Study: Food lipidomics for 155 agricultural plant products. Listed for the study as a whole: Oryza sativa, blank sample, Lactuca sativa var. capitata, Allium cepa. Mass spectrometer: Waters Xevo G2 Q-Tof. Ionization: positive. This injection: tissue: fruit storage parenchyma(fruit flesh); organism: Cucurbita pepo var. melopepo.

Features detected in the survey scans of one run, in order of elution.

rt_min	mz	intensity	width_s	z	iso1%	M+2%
12.09	820.742	1.0e3	6	1	40	-
12.09	838.771	9.2e2	3	-	-	-
12.09	864.802	6.2e2	3	-	-	-
12.09	874.758	4.8e2	3	1	65	-
12.09	850.796	4.7e2	3	-	-	-
12.10	712.466	6.2e2	2	-	-	-
12.10	849.774	5.1e2	2	-	-	-
12.10	338.339	1.1e3	6	-	-	-
12.10	309.225	5.4e2	3	-	-	-
12.10	518.296	4.6e2	2	-	-	-
12.10	195.131	4.6e2	2	-	-	-
12.11	519.288	1.5e3	5	-	-	-
12.11	420.313	1.4e3	3	-	-	-
12.11	792.697	5.9e2	1	-	-	-
12.11	824.789	5.4e2	3	-	-	-
12.11	309.218	4.8e2	2	-	-	-
12.11	898.787	5.7e2	2	-	-	-
12.11	163.133	4.9e2	7	-	-	-
12.11	312.359	4.8e2	4	-	-	-
12.11	772.581	4.6e2	3	-	-	-
12.11	485.429	8.6e2	2	-	-	-
12.11	393.293	7.2e2	4	-	-	-
12.11	101.060	4.7e2	3	-	-	-
12.12	808.723	8.3e2	2	-	-	-
12.12	690.492	1.5e3	4	-	-	-
12.12	517.296	1.4e3	6	-	-	-
12.12	795.725	9.7e2	4	-	-	-
12.12	267.147	9.4e2	6	-	-	-
12.12	836.768	8.9e2	6	-	-	-
12.12	477.370	5.9e2	3	-	-	-
12.12	768.704	5.2e2	2	-	-	-
12.13	796.737	1.3e3	8	-	-	-
12.13	823.740	6.9e2	2	-	-	-
12.13	241.203	1.7e3	14	2	37	-
12.13	187.127	5.4e2	2	-	-	-
12.13	572.521	4.5e2	2	-	-	-
12.14	237.166	4.8e2	5	-	-	-
12.14	449.347	9.1e2	2	-	-	-
12.14	808.746	6.6e2	3	-	-	-
12.14	421.322	4.8e2	3	-	-	-
